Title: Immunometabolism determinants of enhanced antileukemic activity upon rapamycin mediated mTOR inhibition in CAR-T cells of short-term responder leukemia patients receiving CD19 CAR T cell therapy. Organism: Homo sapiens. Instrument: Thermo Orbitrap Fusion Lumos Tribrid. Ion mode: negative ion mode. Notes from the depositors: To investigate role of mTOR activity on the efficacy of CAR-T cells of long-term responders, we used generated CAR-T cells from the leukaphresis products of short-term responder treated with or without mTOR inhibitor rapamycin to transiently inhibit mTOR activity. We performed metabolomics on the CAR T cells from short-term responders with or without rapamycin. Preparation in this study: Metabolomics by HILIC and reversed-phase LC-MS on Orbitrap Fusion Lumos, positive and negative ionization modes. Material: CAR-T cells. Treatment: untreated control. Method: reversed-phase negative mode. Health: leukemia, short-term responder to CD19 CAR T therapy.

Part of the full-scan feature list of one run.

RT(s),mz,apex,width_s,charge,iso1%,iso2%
99,233.860,7.6e4,4,-,-,-
99,184.916,7.5e4,13,-,-,-
99,146.923,7.4e4,5,-,-,-
99,158.979,7.4e4,9,-,-,-
99,200.805,7.0e4,9,-,-,-
99,493.985,7.0e4,3,-,-,-
99,534.002,6.8e4,4,-,-,-
100,436.026,9.4e4,5,-,-,-
100,136.895,9.2e4,4,-,-,-
100,436.051,8.6e4,5,-,-,-
100,239.903,7.9e4,5,-,-,-
100,385.092,9.8e4,4,-,-,-
100,167.837,8.0e4,9,-,-,-
101,458.070,4.4e5,2,-,-,-
101,488.999,2.5e5,3,1,25,-
101,633.238,1.8e5,3,-,-,-
101,655.220,1.6e5,3,-,-,-
101,265.050,9.7e4,3,-,-,-
101,402.092,7.4e4,3,-,-,-
101,480.004,7.2e4,2,-,-,-
101,384.152,7.0e5,4,1,11,-
101,344.134,7.0e5,4,1,11,34
101,540.054,6.8e5,4,1,17,-
101,322.152,4.9e5,4,1,13,38
101,662.103,4.5e5,4,1,30,-
101,188.949,3.9e5,5,-,-,-
101,328.059,3.9e5,5,1,12,-
101,406.134,3.7e5,4,1,11,-
101,267.066,3.0e5,4,-,-,-
101,217.883,3.0e5,5,-,-,-
101,354.162,2.8e5,5,-,-,-
101,375.063,2.7e5,4,1,27,29
101,386.100,2.7e5,5,1,20,-
101,411.040,2.2e5,3,-,-,-
101,413.037,1.4e5,3,-,-,-
101,168.067,1.3e5,3,-,-,-
101,420.124,1.1e5,3,-,-,-
101,595.339,1.1e5,3,-,-,-
101,358.988,1.1e5,3,-,-,-
101,171.897,1.0e5,5,-,-,-
